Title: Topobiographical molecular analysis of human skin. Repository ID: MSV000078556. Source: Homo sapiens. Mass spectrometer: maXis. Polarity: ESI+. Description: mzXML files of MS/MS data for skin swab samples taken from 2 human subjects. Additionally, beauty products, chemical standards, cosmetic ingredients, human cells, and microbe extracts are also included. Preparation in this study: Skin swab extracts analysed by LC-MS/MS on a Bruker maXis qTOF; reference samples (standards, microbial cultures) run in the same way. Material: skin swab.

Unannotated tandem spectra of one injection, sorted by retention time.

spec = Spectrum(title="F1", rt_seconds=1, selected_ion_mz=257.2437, mz_array=[257.2456,131.1025,196.0409,219.2134,113.0941,153.1302,122.0627,225.0148,255.0824,159.1393], intensity_array=[1.000,0.122,0.078,0.076,0.073,0.073,0.070,0.070,0.070,0.067])

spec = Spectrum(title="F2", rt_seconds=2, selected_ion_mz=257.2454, mz_array=[257.2459,201.1879,239.1269,220.2140,103.0750,164.1490,143.1071,236.0685,123.0443,222.1254], intensity_array=[1.000,0.098,0.098,0.089,0.081,0.078,0.075,0.075,0.072,0.072])

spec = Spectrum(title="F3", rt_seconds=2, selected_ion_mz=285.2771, mz_array=[285.2758,163.0770,283.2545,162.1074,247.2298,115.0753,171.1349,123.1193,197.0611,225.1133], intensity_array=[1.000,0.157,0.127,0.101,0.097,0.090,0.090,0.086,0.082,0.082])

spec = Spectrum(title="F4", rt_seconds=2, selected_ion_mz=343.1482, mz_array=[163.0746,105.0333,164.0774,106.0351,324.1676,162.9819,287.1527,305.2477,223.1785,165.0804], intensity_array=[1.000,0.301,0.138,0.034,0.034,0.033,0.033,0.033,0.031,0.030])

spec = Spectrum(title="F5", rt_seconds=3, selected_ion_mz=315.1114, mz_array=[149.0591,105.0331,150.0637,107.0376,201.0187,207.0962,290.8299,133.0974,177.0950,267.2067], intensity_array=[1.000,0.210,0.195,0.036,0.035,0.035,0.035,0.032,0.032,0.032])

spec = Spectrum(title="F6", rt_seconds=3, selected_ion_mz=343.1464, mz_array=[163.0743,105.0338,164.0784,301.1468,106.0366,314.1202,154.9859,165.0735], intensity_array=[1.000,0.418,0.167,0.034,0.033,0.026,0.024,0.020])

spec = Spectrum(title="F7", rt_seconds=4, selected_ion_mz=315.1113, mz_array=[149.0588,105.0330,150.0650,272.2644,298.9896,190.9689,254.2511,261.0290,144.9921,254.2194], intensity_array=[1.000,0.242,0.125,0.035,0.033,0.032,0.031,0.028,0.027,0.027])

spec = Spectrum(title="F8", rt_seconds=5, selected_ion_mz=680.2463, mz_array=[365.1342,337.1047,366.1372,338.1075,365.9507,339.1176,371.8848,311.8340,458.8873,638.0346], intensity_array=[1.000,0.453,0.290,0.061,0.047,0.045,0.042,0.037,0.037,0.035])

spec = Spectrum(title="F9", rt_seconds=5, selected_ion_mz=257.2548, mz_array=[103.0758,245.0731,239.1286,163.0744,255.2347,149.1309,238.2299,215.2038,181.1634,209.1152], intensity_array=[1.000,0.716,0.686,0.671,0.626,0.567,0.507,0.477,0.448,0.433])

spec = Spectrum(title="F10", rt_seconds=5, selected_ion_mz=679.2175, mz_array=[365.1351,337.1026,366.1350,338.1074,601.6671,365.1941,367.1403,599.9615,414.0072,571.1842], intensity_array=[1.000,0.482,0.216,0.191,0.044,0.042,0.038,0.038,0.036,0.036])

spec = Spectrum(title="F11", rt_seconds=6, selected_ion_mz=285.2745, mz_array=[285.2767,247.2395,153.1252,107.0898,173.1564,243.2395,283.1982,213.1813,87.0185,143.1030], intensity_array=[1.000,0.130,0.095,0.060,0.060,0.060,0.058,0.056,0.054,0.054])

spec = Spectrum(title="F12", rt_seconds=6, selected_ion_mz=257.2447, mz_array=[257.2461,145.1246,113.0645,129.0866,193.0018,103.0733,218.0669,167.9199,201.1883,165.0851], intensity_array=[1.000,0.122,0.089,0.089,0.080,0.077,0.077,0.071,0.071,0.068])

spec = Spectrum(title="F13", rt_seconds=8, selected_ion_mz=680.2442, mz_array=[365.1344,337.1036,366.1389,338.1075,339.0977,367.1363,381.1044,215.0504,338.1904,439.0220], intensity_array=[1.000,0.570,0.239,0.117,0.049,0.041,0.041,0.035,0.034,0.031])

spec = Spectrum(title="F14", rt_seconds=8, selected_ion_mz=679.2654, mz_array=[365.1348,337.1028,366.1366,338.1066,367.1422,402.4389,449.9197,596.8782,604.2108,622.1203], intensity_array=[1.000,0.511,0.243,0.139,0.040,0.033,0.026,0.026,0.026,0.026])

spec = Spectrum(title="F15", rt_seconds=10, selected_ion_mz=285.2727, mz_array=[263.0791,185.1509,167.1787,139.1102,191.1769,265.2509,153.1277,266.2550,89.0593,181.1596], intensity_array=[1.000,0.957,0.935,0.869,0.783,0.761,0.717,0.696,0.587,0.587])

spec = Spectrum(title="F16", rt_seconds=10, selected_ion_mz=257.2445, mz_array=[257.2461,245.0537,163.0733,205.1922,235.9219,181.1607,239.1251,125.0571,164.0828,170.8957], intensity_array=[1.000,0.080,0.077,0.067,0.067,0.064,0.064,0.062,0.062,0.062])

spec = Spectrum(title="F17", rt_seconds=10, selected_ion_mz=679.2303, mz_array=[365.1346,337.1024,366.1392,338.1089,339.1029,95.0829,321.2016,360.9967,335.1808,406.1606], intensity_array=[1.000,0.598,0.283,0.142,0.052,0.042,0.034,0.034,0.033,0.033])

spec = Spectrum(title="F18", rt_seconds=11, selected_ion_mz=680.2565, mz_array=[365.1347,337.1023,366.1383,338.1041,438.9595,197.0777,610.6245,183.0495,330.1765,335.1771], intensity_array=[1.000,0.455,0.215,0.170,0.055,0.043,0.043,0.042,0.042,0.042])

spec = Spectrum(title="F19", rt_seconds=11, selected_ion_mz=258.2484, mz_array=[103.0742,105.0325,163.0773,174.9978,173.1486,97.1019,178.9997,123.1105,150.1385,145.1262], intensity_array=[1.000,0.646,0.554,0.446,0.384,0.369,0.369,0.354,0.354,0.338])

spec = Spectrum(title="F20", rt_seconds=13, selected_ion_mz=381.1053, mz_array=[381.1078,203.0522,274.1180,334.8863,253.9882,336.0309,181.9602,320.9649,352.0216,264.9173], intensity_array=[1.000,0.116,0.036,0.033,0.029,0.029,0.026,0.026,0.026,0.025])

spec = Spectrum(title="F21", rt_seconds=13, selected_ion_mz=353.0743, mz_array=[353.0780,250.0210,214.0605,265.0144,351.1120,246.9508,351.1592,122.0254,113.9860,98.9780], intensity_array=[1.000,0.096,0.091,0.091,0.089,0.077,0.077,0.068,0.065,0.063])

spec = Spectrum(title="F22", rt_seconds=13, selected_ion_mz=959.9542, mz_array=[959.9649,216.0154,705.1788,319.0231,165.9882,114.8934,527.1698,219.0270,643.0063,608.4752], intensity_array=[1.000,0.093,0.058,0.055,0.050,0.047,0.046,0.044,0.043,0.038])

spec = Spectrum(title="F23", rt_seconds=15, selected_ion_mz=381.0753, mz_array=[203.0514,381.0810,204.0565,252.0131,199.0893,198.0818,233.0495,263.0515,231.9868,324.0603], intensity_array=[1.000,0.790,0.085,0.074,0.063,0.053,0.047,0.047,0.045,0.040])

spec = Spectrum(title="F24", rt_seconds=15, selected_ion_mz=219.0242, mz_array=[219.0253,217.1042,176.1187,161.0297,132.1038,159.0089,130.0507,173.0452,131.0092,105.0680], intensity_array=[1.000,0.163,0.156,0.099,0.044,0.044,0.043,0.043,0.041,0.040])

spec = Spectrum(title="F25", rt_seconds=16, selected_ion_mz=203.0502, mz_array=[203.0520,188.0696,118.0647,117.0530,146.0609,144.0778,159.1142,161.0302,187.0739,142.0246], intensity_array=[1.000,0.389,0.062,0.045,0.042,0.040,0.039,0.036,0.031,0.027])

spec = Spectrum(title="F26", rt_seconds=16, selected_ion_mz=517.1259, mz_array=[517.1312,515.1819,381.1099,176.0981,220.0355,337.1006,335.0621,491.3013,221.0364,279.0431], intensity_array=[1.000,0.022,0.021,0.016,0.015,0.014,0.013,0.013,0.012,0.011])

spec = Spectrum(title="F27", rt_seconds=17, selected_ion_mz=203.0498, mz_array=[203.0518,188.0700,146.0588,118.0647,132.0792,117.0563,151.0804,142.0668,201.1155,155.1110], intensity_array=[1.000,0.402,0.163,0.110,0.078,0.061,0.052,0.042,0.040,0.038])

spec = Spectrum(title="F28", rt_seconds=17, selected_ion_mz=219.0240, mz_array=[219.0260,176.1169,217.0779,141.0895,175.1110,183.1033,175.0494,200.0435,217.1079,158.9939], intensity_array=[1.000,0.140,0.140,0.126,0.108,0.108,0.104,0.095,0.095,0.086])

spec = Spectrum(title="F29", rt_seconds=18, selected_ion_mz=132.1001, mz_array=[132.1010,130.0495,116.0717,112.0853,130.0934,116.0318,104.0596,102.0555,109.0254,130.1232], intensity_array=[1.000,0.688,0.141,0.112,0.068,0.048,0.045,0.040,0.040,0.040])

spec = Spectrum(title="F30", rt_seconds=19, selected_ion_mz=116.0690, mz_array=[116.0702,114.0550,97.0315,98.0289,98.0033,97.0746,113.9626,114.0898,99.0848], intensity_array=[1.000,0.039,0.036,0.034,0.033,0.031,0.031,0.030,0.028])

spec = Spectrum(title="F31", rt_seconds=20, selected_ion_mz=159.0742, mz_array=[159.0753,157.0792,113.0706,141.0908,110.0116,113.9690,114.0545,99.0769,110.0691,142.0910], intensity_array=[1.000,0.418,0.386,0.291,0.220,0.089,0.089,0.085,0.085,0.085])

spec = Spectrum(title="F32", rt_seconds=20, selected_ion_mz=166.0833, mz_array=[120.0802,166.0850,103.0525,121.0838,149.0589,91.0554,123.0438,125.9883,155.0354,156.0470], intensity_array=[1.000,0.661,0.159,0.144,0.094,0.077,0.075,0.075,0.055,0.053])

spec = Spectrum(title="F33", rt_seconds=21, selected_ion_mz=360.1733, mz_array=[163.0740,105.0327,164.0774,182.0793,325.1122,183.0981,123.0444,342.1315,343.1497,180.0841], intensity_array=[1.000,0.490,0.141,0.121,0.113,0.057,0.050,0.049,0.047,0.043])

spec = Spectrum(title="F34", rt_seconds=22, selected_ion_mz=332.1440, mz_array=[149.0588,105.0314,150.0609,285.2772,203.0520,315.1164,132.0997,106.0361,130.0499,151.0693], intensity_array=[1.000,0.167,0.125,0.094,0.077,0.077,0.076,0.049,0.047,0.038])

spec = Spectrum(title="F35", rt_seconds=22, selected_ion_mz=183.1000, mz_array=[183.0987,165.0540,136.0743,123.0453,181.0835,95.0486,125.0594,91.0532,137.0786,110.0596], intensity_array=[1.000,0.551,0.376,0.194,0.155,0.112,0.110,0.096,0.081,0.076])

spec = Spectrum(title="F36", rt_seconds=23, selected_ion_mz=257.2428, mz_array=[257.2465,130.0490,105.0341,159.0640,187.0277,139.0526,182.0985,236.0716,131.0524,170.2025], intensity_array=[1.000,0.748,0.132,0.089,0.083,0.080,0.080,0.080,0.077,0.077])

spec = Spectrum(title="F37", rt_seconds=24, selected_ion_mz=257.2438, mz_array=[257.2476,130.0489,163.0765,239.1285,157.0843,117.0905,255.0944,209.0635,225.0357,238.2269], intensity_array=[1.000,0.399,0.204,0.135,0.080,0.074,0.074,0.072,0.072,0.072])

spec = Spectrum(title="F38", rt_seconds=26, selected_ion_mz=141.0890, mz_array=[121.0390,125.0948,139.0505,122.0417,93.0434,107.0853,97.0617,125.0638,131.0365,100.0111], intensity_array=[1.000,0.383,0.362,0.223,0.212,0.156,0.122,0.096,0.087,0.081])

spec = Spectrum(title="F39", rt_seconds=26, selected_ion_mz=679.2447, mz_array=[365.1353,337.1021,366.1342,338.1058,237.0041,367.1407,292.9901,493.2552,652.0616,253.1395], intensity_array=[1.000,0.692,0.304,0.228,0.110,0.106,0.103,0.095,0.095,0.091])

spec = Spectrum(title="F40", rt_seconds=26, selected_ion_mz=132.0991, mz_array=[132.1014,130.0497,114.1006,113.0611,113.0243,130.0053,130.1577], intensity_array=[1.000,0.301,0.074,0.049,0.045,0.040,0.034])

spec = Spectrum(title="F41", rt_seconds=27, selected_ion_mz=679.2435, mz_array=[365.1347,337.1026,366.1367,338.1058,367.1346,165.0698,137.0553,346.9295,422.0271,339.1002], intensity_array=[1.000,0.417,0.285,0.150,0.085,0.049,0.039,0.038,0.038,0.036])

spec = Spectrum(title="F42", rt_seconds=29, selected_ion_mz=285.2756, mz_array=[285.2769,247.2366,265.2496,248.2400,94.0756,191.1090,144.1149,155.0724,192.2100,249.1450], intensity_array=[1.000,0.165,0.106,0.103,0.081,0.073,0.070,0.068,0.068,0.068])

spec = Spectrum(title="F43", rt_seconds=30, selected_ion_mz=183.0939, mz_array=[181.0829,159.9687,141.9580,137.0600,165.0876,97.9705,105.0394,126.9697,171.0464,95.0484], intensity_array=[1.000,0.936,0.756,0.487,0.474,0.423,0.397,0.372,0.359,0.346])

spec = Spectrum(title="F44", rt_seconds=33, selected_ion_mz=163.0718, mz_array=[163.0738,105.0323,120.0800,139.9835,127.0780,107.0561,129.0392,144.9922,146.0952,132.0216], intensity_array=[1.000,0.457,0.291,0.146,0.078,0.073,0.070,0.070,0.070,0.064])

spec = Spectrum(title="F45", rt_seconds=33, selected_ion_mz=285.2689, mz_array=[265.2511,201.1840,192.0090,271.0948,132.1107,141.0266,177.1659,226.0660,248.0852,248.2355], intensity_array=[1.000,0.930,0.628,0.628,0.581,0.581,0.581,0.581,0.581,0.581])

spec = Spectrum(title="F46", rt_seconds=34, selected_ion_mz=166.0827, mz_array=[120.0804,166.0856,103.0533,121.0817,131.0487,104.0593,148.0740,125.0372,154.0690,126.9743], intensity_array=[1.000,0.404,0.153,0.075,0.064,0.057,0.052,0.049,0.047,0.045])

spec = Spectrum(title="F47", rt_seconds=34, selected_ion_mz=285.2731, mz_array=[283.1526,137.1346,265.2572,150.9802,219.2183,109.1023,261.0088,268.0882,121.1004,139.1096], intensity_array=[1.000,0.610,0.458,0.441,0.441,0.407,0.407,0.407,0.390,0.390])

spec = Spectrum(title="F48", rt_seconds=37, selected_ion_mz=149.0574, mz_array=[149.0594,105.0342,123.0818], intensity_array=[1.000,0.323,0.063])

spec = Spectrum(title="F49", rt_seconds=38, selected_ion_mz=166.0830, mz_array=[120.0802,166.0857,103.0537,121.0829,149.0597,104.0593,137.0228,131.0496,149.9632,143.9920], intensity_array=[1.000,0.408,0.178,0.144,0.112,0.083,0.069,0.060,0.034,0.027])

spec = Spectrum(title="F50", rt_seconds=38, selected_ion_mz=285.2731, mz_array=[265.2523,163.0784,251.1949,217.0729,247.2332,281.0806,116.0799,195.1679,197.0109,223.2440], intensity_array=[1.000,0.794,0.794,0.765,0.735,0.735,0.706,0.706,0.706,0.706])

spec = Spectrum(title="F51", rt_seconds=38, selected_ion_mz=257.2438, mz_array=[257.2462,169.0942,134.0440,178.9971,156.0918,179.0450,218.0641,239.1333,103.1086,107.0854], intensity_array=[1.000,0.075,0.072,0.072,0.069,0.067,0.067,0.067,0.064,0.064])

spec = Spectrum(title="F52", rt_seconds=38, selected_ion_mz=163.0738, mz_array=[163.0743,120.0791,105.0325,107.0499,106.0362,103.0565,139.0620,132.0238,87.9092,97.9895], intensity_array=[1.000,0.527,0.442,0.140,0.126,0.080,0.080,0.069,0.066,0.063])

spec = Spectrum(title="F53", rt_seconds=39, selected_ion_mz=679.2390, mz_array=[365.1342,337.1046,366.1397,338.1037,367.1390,211.0257,265.0790,386.4442,478.0351,515.0384], intensity_array=[1.000,0.544,0.449,0.218,0.073,0.059,0.054,0.054,0.052,0.052])

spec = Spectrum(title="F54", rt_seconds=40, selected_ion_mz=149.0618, mz_array=[149.0588,105.0321,131.0696,146.0281,106.0399,116.0049,108.0519,111.0462,147.1125], intensity_array=[1.000,0.235,0.075,0.059,0.057,0.055,0.053,0.050,0.039])

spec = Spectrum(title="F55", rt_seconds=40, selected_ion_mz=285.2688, mz_array=[266.2552,247.2402,163.0733,95.0945,265.1404,192.0391,215.1467,225.0834,237.2184,149.1341], intensity_array=[1.000,0.787,0.766,0.724,0.575,0.511,0.511,0.511,0.511,0.489])

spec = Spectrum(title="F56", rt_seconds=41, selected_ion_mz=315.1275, mz_array=[149.0591,105.0332,150.0602,313.1948,177.0928,97.0295,181.0832,280.1679,285.2725,197.0080], intensity_array=[1.000,0.251,0.132,0.044,0.042,0.036,0.035,0.035,0.035,0.034])

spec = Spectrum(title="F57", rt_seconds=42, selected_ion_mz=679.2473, mz_array=[365.1342,337.1019,366.1365,338.1076,367.1505,105.0313,637.3619,243.0981,494.1874,339.1065], intensity_array=[1.000,0.777,0.311,0.189,0.053,0.044,0.043,0.041,0.041,0.039])

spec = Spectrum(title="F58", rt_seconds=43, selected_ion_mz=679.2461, mz_array=[365.1350,337.1024,366.1367,338.1067,367.1420,339.1129,125.9748,283.9777,175.0346,676.3630], intensity_array=[1.000,0.498,0.188,0.075,0.075,0.070,0.036,0.036,0.033,0.033])

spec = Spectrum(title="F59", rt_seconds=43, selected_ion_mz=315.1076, mz_array=[149.0589,105.0331,150.0628,272.9307,198.0810,249.0660,138.0159,262.0964,263.0725,290.0538], intensity_array=[1.000,0.281,0.144,0.049,0.044,0.044,0.040,0.040,0.040,0.040])

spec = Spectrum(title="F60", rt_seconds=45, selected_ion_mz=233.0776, mz_array=[233.0771,209.0670,231.1684,105.0332,146.0473,221.0687,140.9879,222.0541,193.0377,208.0412], intensity_array=[1.000,0.345,0.172,0.123,0.117,0.094,0.091,0.088,0.079,0.079])

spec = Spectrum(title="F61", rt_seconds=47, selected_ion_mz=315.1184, mz_array=[149.0593,105.0327,150.0622,296.1977,272.2723,183.1221,244.0866,177.0889,197.1586,211.0747], intensity_array=[1.000,0.373,0.124,0.063,0.051,0.049,0.047,0.046,0.044,0.044])

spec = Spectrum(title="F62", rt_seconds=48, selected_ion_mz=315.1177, mz_array=[149.0591,105.0336,150.0621,157.0817,177.0862,227.0953,169.1303,102.0936,254.0609,155.0675], intensity_array=[1.000,0.199,0.177,0.068,0.051,0.048,0.046,0.045,0.043,0.042])

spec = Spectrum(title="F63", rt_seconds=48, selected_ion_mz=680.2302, mz_array=[365.1349,337.1044,366.1373,338.1084,339.1101,155.0106,243.0969,375.2317,562.0319,292.1319], intensity_array=[1.000,0.439,0.281,0.120,0.066,0.049,0.045,0.045,0.042,0.039])

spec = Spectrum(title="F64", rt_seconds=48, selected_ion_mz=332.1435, mz_array=[149.0589,105.0321,150.0632,171.0959,226.0748,107.0416,151.0657,287.9315,330.1911,177.1611], intensity_array=[1.000,0.251,0.125,0.062,0.043,0.035,0.033,0.033,0.033,0.032])

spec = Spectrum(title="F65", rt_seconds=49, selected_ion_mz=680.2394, mz_array=[365.1347,337.1034,366.1378,338.1073,349.0845,323.2377,339.1101,414.9505,498.8792,477.9875], intensity_array=[1.000,0.492,0.267,0.159,0.044,0.041,0.039,0.038,0.038,0.034])

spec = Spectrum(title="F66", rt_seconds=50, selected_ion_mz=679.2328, mz_array=[365.1343,337.1041,366.1368,338.1105,367.1386,672.3055,390.4056,412.9401,297.1293,355.2704], intensity_array=[1.000,0.650,0.177,0.165,0.091,0.045,0.044,0.044,0.037,0.037])

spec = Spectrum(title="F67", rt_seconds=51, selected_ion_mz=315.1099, mz_array=[149.0591,105.0319,150.0611,157.0827,177.0897,184.9751,244.0619,106.0406,286.2875,273.0852], intensity_array=[1.000,0.263,0.143,0.064,0.059,0.040,0.040,0.035,0.035,0.033])

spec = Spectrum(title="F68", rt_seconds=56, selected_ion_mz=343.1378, mz_array=[163.0741,105.0335,164.0781,181.0778,106.0384,184.1028,288.8667,291.0537,183.0950,249.1540], intensity_array=[1.000,0.372,0.140,0.075,0.041,0.041,0.041,0.041,0.038,0.038])

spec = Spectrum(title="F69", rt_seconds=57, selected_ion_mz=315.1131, mz_array=[149.0591,105.0325,150.0644,226.0479,98.9602,253.2218,273.2725,296.2971,106.0353,159.9806], intensity_array=[1.000,0.469,0.378,0.081,0.078,0.078,0.072,0.072,0.069,0.069])

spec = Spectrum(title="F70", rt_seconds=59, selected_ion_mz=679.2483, mz_array=[365.1349,337.1029,366.1373,338.1050,367.1447,363.1911,367.9274,498.6528,227.0085,105.0313], intensity_array=[1.000,0.587,0.290,0.117,0.094,0.040,0.039,0.039,0.037,0.036])

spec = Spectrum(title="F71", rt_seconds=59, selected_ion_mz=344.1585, mz_array=[163.0743,105.0332,164.0772,106.0375,183.0972,139.0316,282.2785,165.0885,261.0580,110.8850], intensity_array=[1.000,0.462,0.135,0.094,0.074,0.061,0.048,0.046,0.046,0.044])

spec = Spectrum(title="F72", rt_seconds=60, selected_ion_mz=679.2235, mz_array=[365.1332,337.1032,366.1377,338.1055,339.1068,367.1349,340.7621,365.1954,207.0591,366.2742], intensity_array=[1.000,0.547,0.413,0.095,0.091,0.077,0.057,0.053,0.044,0.042])

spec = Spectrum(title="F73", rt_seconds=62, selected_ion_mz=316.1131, mz_array=[149.0595,105.0329,150.0618,153.8914,177.0929,204.9759,267.1873,252.0338,157.0869,158.0877], intensity_array=[1.000,0.484,0.290,0.075,0.070,0.070,0.070,0.067,0.064,0.064])

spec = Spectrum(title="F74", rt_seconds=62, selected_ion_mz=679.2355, mz_array=[365.1357,337.1030,366.1375,338.1042,367.1421,345.8642,106.0357,339.1292,240.0287,191.0625], intensity_array=[1.000,0.897,0.463,0.195,0.083,0.065,0.060,0.060,0.058,0.056])

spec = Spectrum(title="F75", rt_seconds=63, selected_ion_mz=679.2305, mz_array=[365.1341,337.1064,366.1373,338.1059,324.9846,379.9413,344.1660,560.0593,477.0754,485.4888], intensity_array=[1.000,0.688,0.459,0.182,0.054,0.054,0.050,0.050,0.048,0.048])

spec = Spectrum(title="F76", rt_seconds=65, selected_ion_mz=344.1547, mz_array=[163.0745,105.0327,164.0773,183.0967,137.1252,172.9839,257.0708,247.0528,308.2249,314.0498], intensity_array=[1.000,0.438,0.137,0.092,0.051,0.047,0.047,0.045,0.043,0.041])

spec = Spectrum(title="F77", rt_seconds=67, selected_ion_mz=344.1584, mz_array=[163.0747,105.0331,164.0775,101.0597,262.0933,309.1365,185.0806,203.1100,133.0950,199.0953], intensity_array=[1.000,0.519,0.138,0.046,0.044,0.044,0.042,0.042,0.041,0.041])

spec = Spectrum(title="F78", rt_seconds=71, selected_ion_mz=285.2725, mz_array=[285.2768,135.1142,101.0592,117.0891,153.1251,247.2416,149.1323,181.1582,125.1039,187.1749], intensity_array=[1.000,0.286,0.210,0.206,0.157,0.157,0.141,0.137,0.117,0.113])

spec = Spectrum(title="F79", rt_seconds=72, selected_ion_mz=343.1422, mz_array=[163.0735,105.0324,164.0774,183.0970,226.0241,299.0929,145.0952,214.9632,243.2862,271.1046], intensity_array=[1.000,0.406,0.212,0.073,0.046,0.046,0.035,0.035,0.035,0.035])

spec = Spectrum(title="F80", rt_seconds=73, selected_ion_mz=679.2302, mz_array=[365.1339,337.1037,366.1370,367.1444,338.1052,123.0510,441.4292,105.0311,243.0536,333.2075], intensity_array=[1.000,0.687,0.276,0.124,0.113,0.052,0.052,0.050,0.050,0.050])

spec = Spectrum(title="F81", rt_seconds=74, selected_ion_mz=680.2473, mz_array=[365.1343,337.1039,366.1367,338.1122,367.1413,467.0022,291.1928,495.9969,205.0943,337.1639], intensity_array=[1.000,0.593,0.306,0.126,0.078,0.060,0.047,0.047,0.041,0.041])

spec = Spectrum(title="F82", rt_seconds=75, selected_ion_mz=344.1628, mz_array=[163.0745,105.0331,164.0776,165.0826,106.0328,341.2320,222.0277,304.1512,183.1030,137.0600], intensity_array=[1.000,0.422,0.136,0.118,0.073,0.071,0.056,0.052,0.048,0.045])

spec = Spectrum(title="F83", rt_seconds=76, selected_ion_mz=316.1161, mz_array=[149.0588,105.0325,150.0640,177.0909,157.0814,151.0608,148.9570,178.0913,137.0950,106.0366], intensity_array=[1.000,0.426,0.100,0.078,0.074,0.057,0.055,0.053,0.051,0.047])

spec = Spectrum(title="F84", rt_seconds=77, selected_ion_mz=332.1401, mz_array=[149.0590,105.0320,150.0618,171.1012,167.0914,127.1110,149.0881,255.1174,135.1165,250.0399], intensity_array=[1.000,0.250,0.243,0.187,0.063,0.056,0.056,0.056,0.054,0.054])

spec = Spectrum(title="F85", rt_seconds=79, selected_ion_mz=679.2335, mz_array=[365.1346,337.1027,366.1360,338.1054,367.1435,333.0007,160.1265,215.0186,364.1087,517.3876], intensity_array=[1.000,0.482,0.185,0.125,0.125,0.047,0.043,0.043,0.043,0.043])

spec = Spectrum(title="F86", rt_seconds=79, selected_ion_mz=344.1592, mz_array=[163.0748,105.0330,164.0784,183.0960,181.0833,162.9820,280.1282,102.9936,139.9873,173.1330], intensity_array=[1.000,0.400,0.238,0.113,0.055,0.053,0.048,0.046,0.044,0.044])

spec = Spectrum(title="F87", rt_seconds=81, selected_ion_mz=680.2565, mz_array=[365.1343,337.1041,366.1368,338.1065,339.1055,365.6773,409.0550,483.0782,263.9604,243.0971], intensity_array=[1.000,0.557,0.250,0.181,0.103,0.048,0.048,0.046,0.044,0.042])

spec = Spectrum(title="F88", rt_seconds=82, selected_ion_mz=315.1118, mz_array=[149.0587,105.0320,150.0618,157.0801,106.0367,223.0687,261.0676,185.0806,195.1040,223.0479], intensity_array=[1.000,0.238,0.144,0.105,0.067,0.048,0.048,0.041,0.039,0.039])

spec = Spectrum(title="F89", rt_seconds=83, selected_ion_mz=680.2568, mz_array=[365.1348,337.1024,366.1398,367.1366,338.1067,234.0659,542.2020,558.9584,621.0299,193.9892], intensity_array=[1.000,0.618,0.313,0.119,0.081,0.046,0.046,0.046,0.046,0.044])

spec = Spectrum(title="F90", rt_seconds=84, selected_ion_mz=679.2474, mz_array=[365.1339,337.1020,366.1396,338.1049,335.2282,367.1366,143.1071,539.9775,201.0243,335.1736], intensity_array=[1.000,0.772,0.397,0.182,0.079,0.079,0.071,0.069,0.063,0.061])

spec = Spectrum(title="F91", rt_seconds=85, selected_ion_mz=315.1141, mz_array=[149.0597,105.0339,150.0608,271.0881,151.0608,195.0984,118.9224,171.0335,247.0840,262.0998], intensity_array=[1.000,0.408,0.146,0.064,0.058,0.058,0.051,0.049,0.049,0.049])

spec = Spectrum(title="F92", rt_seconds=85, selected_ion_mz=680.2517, mz_array=[365.1359,337.1029,366.1381,338.1072,367.1331,508.8756,319.1828,329.1624,364.9588,251.1224], intensity_array=[1.000,0.626,0.361,0.166,0.073,0.054,0.046,0.044,0.044,0.042])

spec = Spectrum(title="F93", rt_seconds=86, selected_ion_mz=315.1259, mz_array=[149.0591,105.0327,150.0606,125.0905,284.9134,106.0353,259.1277,116.0666,177.0917,214.1070], intensity_array=[1.000,0.176,0.120,0.039,0.037,0.036,0.036,0.034,0.034,0.033])

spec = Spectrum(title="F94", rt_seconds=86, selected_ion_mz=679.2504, mz_array=[365.1352,337.1041,366.1384,338.1042,214.9893,341.1585,260.9841,339.1125,640.1608,149.0589], intensity_array=[1.000,0.630,0.323,0.260,0.061,0.059,0.056,0.054,0.054,0.052])

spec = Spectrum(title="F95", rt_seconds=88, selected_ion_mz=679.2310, mz_array=[365.1356,337.1057,366.1366,338.1086,367.1523,267.1190,530.8919,271.1470,626.0641,339.1082], intensity_array=[1.000,0.550,0.331,0.113,0.076,0.053,0.049,0.045,0.045,0.042])

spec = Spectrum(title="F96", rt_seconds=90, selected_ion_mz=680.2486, mz_array=[365.1360,337.1042,366.1378,367.1414,338.1045,289.0020,157.9628,238.8474,286.9642,299.0585], intensity_array=[1.000,0.763,0.237,0.118,0.076,0.052,0.045,0.045,0.045,0.041])

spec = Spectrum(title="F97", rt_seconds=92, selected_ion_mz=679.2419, mz_array=[365.1345,337.1017,366.1371,338.1057,368.1407,105.0292,243.0968,363.2894,177.1082,313.9967], intensity_array=[1.000,0.470,0.323,0.091,0.053,0.043,0.043,0.041,0.038,0.038])

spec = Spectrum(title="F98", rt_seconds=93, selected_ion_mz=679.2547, mz_array=[365.1347,337.1041,366.1360,338.1087,367.1428,257.0581,163.0767,344.1507,488.0326,548.1580], intensity_array=[1.000,0.543,0.224,0.172,0.053,0.029,0.027,0.027,0.027,0.026])

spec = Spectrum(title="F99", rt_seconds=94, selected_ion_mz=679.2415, mz_array=[365.1345,337.1024,366.1399,338.1077,398.9329,598.5359,254.9427,339.2078,367.1465,426.1050], intensity_array=[1.000,0.763,0.251,0.152,0.053,0.053,0.051,0.049,0.049,0.049])

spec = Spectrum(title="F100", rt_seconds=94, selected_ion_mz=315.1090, mz_array=[149.0589,105.0325,150.0591,151.0682,264.9820,309.0947,199.0280,299.2545,148.9570,313.2681], intensity_array=[1.000,0.386,0.132,0.082,0.061,0.057,0.055,0.055,0.052,0.052])

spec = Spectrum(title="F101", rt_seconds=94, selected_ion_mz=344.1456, mz_array=[163.0751,105.0325,164.0783,106.0366,150.0679,200.0559,235.0769,301.1543,185.0671,269.0168], intensity_array=[1.000,0.630,0.146,0.097,0.061,0.059,0.053,0.053,0.051,0.049])

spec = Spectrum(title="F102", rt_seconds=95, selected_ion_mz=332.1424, mz_array=[149.0589,105.0314,150.0640,189.8387,102.9674,199.9350,312.1572,149.0128,151.0609,277.2175], intensity_array=[1.000,0.225,0.117,0.082,0.066,0.064,0.061,0.058,0.058,0.058])

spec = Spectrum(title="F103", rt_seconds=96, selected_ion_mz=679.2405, mz_array=[365.1328,337.1035,366.1388,338.1067,367.1397,335.1784,338.0042,550.3900,219.0928,456.0512], intensity_array=[1.000,0.429,0.165,0.153,0.040,0.031,0.029,0.027,0.026,0.026])

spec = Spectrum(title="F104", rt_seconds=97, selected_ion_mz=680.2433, mz_array=[365.1353,337.1036,338.1077,366.1378,339.1064,367.1370,437.0457,540.0470,383.1333,105.0328], intensity_array=[1.000,0.481,0.262,0.231,0.062,0.055,0.046,0.040,0.035,0.034])

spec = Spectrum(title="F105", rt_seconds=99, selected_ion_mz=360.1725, mz_array=[163.0748,105.0335,164.0778,106.0372,285.0578,306.9418,171.0621,185.1131,197.0025,149.0614], intensity_array=[1.000,0.326,0.260,0.060,0.060,0.060,0.053,0.053,0.053,0.051])

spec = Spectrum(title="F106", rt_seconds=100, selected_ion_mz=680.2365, mz_array=[365.1349,337.1035,366.1397,338.1079,183.0308,247.0685,568.5696,333.0370,357.9512,339.1201], intensity_array=[1.000,0.654,0.301,0.162,0.060,0.046,0.044,0.042,0.042,0.041])

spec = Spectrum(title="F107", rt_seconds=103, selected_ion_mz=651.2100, mz_array=[337.1038,338.1076,365.1370,339.1024,340.1186,617.0035,596.9803,311.1428,335.2137,295.0835], intensity_array=[1.000,0.190,0.122,0.058,0.055,0.034,0.030,0.029,0.029,0.027])

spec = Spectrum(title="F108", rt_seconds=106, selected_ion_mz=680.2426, mz_array=[365.1330,337.1028,366.1375,338.1068,367.1471,146.9595,339.1100,546.9251,164.9192,518.8718], intensity_array=[1.000,0.530,0.394,0.122,0.071,0.055,0.055,0.046,0.044,0.044])

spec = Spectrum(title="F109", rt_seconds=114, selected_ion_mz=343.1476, mz_array=[163.0748,105.0329,164.0779,181.0499,187.0277,322.2126,107.0540,107.0704,146.0907,149.0613], intensity_array=[1.000,0.411,0.151,0.039,0.033,0.033,0.031,0.031,0.031,0.031])

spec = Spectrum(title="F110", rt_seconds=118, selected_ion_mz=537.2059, mz_array=[337.1036,225.1111,338.1092,337.1639,361.9304,445.6874,282.9669,347.2481,123.0135,226.0688], intensity_array=[1.000,0.205,0.182,0.175,0.098,0.098,0.088,0.088,0.081,0.081])

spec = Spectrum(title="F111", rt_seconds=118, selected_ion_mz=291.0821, mz_array=[139.0382,123.0432,147.0433,291.0862,165.0532,207.0652,140.0413,169.0470,115.0526,151.0403], intensity_array=[1.000,0.819,0.333,0.308,0.277,0.255,0.193,0.156,0.122,0.122])

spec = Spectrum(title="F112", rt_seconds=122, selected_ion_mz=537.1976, mz_array=[337.1024,338.0967,365.1399,305.0984,194.0750,221.0777,339.1096,308.0818,173.1199,366.1409], intensity_array=[1.000,0.253,0.120,0.086,0.082,0.082,0.082,0.079,0.075,0.075])

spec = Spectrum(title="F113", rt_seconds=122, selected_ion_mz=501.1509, mz_array=[501.1562,137.0578,293.0956,443.2854,282.0645,414.9584,154.0171,241.1046,352.2190,195.0289], intensity_array=[1.000,0.146,0.146,0.138,0.100,0.100,0.096,0.096,0.092,0.088])

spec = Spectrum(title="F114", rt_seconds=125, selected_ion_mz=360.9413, mz_array=[163.0745,105.0329,343.1519,356.1823,167.0712,164.0772,140.9864,272.0873,149.0564,229.0649], intensity_array=[1.000,0.381,0.203,0.203,0.146,0.133,0.068,0.068,0.063,0.061])

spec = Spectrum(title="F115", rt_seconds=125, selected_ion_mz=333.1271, mz_array=[149.0585,150.0639,105.0324,167.0675,137.0599,168.0750,151.0388,122.0355,120.0873,272.0938], intensity_array=[1.000,0.397,0.378,0.305,0.268,0.163,0.135,0.123,0.105,0.105])

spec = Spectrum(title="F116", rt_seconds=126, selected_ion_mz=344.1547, mz_array=[163.0739,105.0334,164.0766,185.0804,171.0997,193.0475,181.0475,106.0366,153.0519,285.0477], intensity_array=[1.000,0.514,0.206,0.170,0.105,0.096,0.093,0.086,0.086,0.065])

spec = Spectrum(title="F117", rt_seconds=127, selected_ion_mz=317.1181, mz_array=[149.0581,171.0982,105.0326,150.0638,209.0801,210.0766,227.0969,275.7892,122.0429,226.1167], intensity_array=[1.000,0.374,0.332,0.191,0.183,0.109,0.104,0.082,0.064,0.064])

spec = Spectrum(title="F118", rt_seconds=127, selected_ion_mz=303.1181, mz_array=[137.0591,122.0361,105.0333,273.1163,285.2755,123.0408,225.1133,212.1044,233.2150,153.0701], intensity_array=[1.000,0.184,0.100,0.095,0.095,0.080,0.066,0.064,0.061,0.059])
